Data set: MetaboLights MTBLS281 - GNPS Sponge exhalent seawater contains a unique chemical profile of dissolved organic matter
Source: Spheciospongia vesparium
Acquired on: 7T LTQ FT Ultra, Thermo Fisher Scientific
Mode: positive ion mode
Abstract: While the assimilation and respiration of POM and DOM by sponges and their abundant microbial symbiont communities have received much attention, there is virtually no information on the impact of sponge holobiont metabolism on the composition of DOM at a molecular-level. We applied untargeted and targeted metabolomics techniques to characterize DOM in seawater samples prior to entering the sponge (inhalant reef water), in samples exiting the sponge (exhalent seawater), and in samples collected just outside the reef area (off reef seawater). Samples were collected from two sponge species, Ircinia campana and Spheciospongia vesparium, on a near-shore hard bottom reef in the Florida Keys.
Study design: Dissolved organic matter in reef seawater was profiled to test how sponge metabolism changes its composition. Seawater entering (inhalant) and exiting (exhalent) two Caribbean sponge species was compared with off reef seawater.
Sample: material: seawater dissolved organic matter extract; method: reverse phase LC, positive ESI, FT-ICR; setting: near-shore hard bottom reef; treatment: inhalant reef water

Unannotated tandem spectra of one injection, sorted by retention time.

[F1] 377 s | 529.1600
dominant (over 50%):
511.0982
major (15 to 50%):
493.1762	510.3376	512.1708
minor (4 to 15%):
465.1569	466.1517	467.2337	468.3515	474.9077	483.2006	484.1183	485.2175	492.2183	494.1171

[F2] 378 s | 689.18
dominant (over 50%):
670.2346	671.1765
major (15 to 50%):
642.9044	645.1302	653.1322
minor (4 to 15%):
322.0872	472.0524	508.0431	590.3755	609.3196	625.2793	635.5932	644.2955	672.1706

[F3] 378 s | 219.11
dominant (over 50%):
187.9661	201.0682
major (15 to 50%):
129.9951	131.9665	177.0345
minor (4 to 15%):
135.0205	159.0793	173.0523	175.9441	187.0337	191.0071	202.0667
trace (up to 4%):
200.0452	203.0966

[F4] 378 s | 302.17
dominant (over 50%):
242.1407	284.0889
major (15 to 50%):
285.1432
minor (4 to 15%):
146.0707	230.1947	240.1892	256.0967	257.1178	258.1383	259.1651	266.1724	270.1174	274.1902	283.1785

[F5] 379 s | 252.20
dominant (over 50%):
234.1113
major (15 to 50%):
235.1028
minor (4 to 15%):
178.1478	188.2309	192.1783	194.0849	206.1190	208.0043	210.0253	216.1366	219.9793	224.0829	243.2180
trace (up to 4%):
179.8097

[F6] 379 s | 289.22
dominant (over 50%):
271.0417
major (15 to 50%):
113.8832	198.0309	230.0631	244.0232	272.1312
minor (4 to 15%):
176.1002	229.1875	230.9458	243.1306	245.1122	247.1077	253.1472	260.9680

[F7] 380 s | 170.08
dominant (over 50%):
151.9359
major (15 to 50%):
127.9216	152.9592
minor (4 to 15%):
95.9710	97.9619	109.9194	110.9525	111.9816	124.0592	125.9079	127.1164	137.9052	141.9700
trace (up to 4%):
142.9435

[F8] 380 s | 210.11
dominant (over 50%):
192.0250
major (15 to 50%):
192.9887
minor (4 to 15%):
164.0244	182.1530
trace (up to 4%):
150.1083	166.0241	168.1267	178.0138	190.9836

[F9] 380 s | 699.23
dominant (over 50%):
680.9828
major (15 to 50%):
662.9517	681.5961	682.2207
minor (4 to 15%):
421.7727	611.1137	637.1300	654.9250	655.4803	663.8939	667.3174	668.7978	680.1396	690.1716

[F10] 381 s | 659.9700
dominant (over 50%):
641.1987	642.1310
major (15 to 50%):
597.1630	624.0499	650.3974
minor (4 to 15%):
571.3962	595.2108	596.3863	600.3144	615.4316	616.2556	623.1744	628.2117	643.1550

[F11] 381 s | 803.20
dominant (over 50%):
784.9920
major (15 to 50%):
767.0804	786.2980
minor (4 to 15%):
631.2194	695.0754	697.1679	712.2123	722.7915	756.9410	759.0654	770.9260	771.7986	774.7394	793.7296

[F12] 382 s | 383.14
dominant (over 50%):
365.1700
minor (4 to 15%):
321.1345	337.0526	339.2275	347.0694	355.2055	366.1371
trace (up to 4%):
309.0207	319.1257	323.2357	324.0591	338.1527	340.2601	341.1087
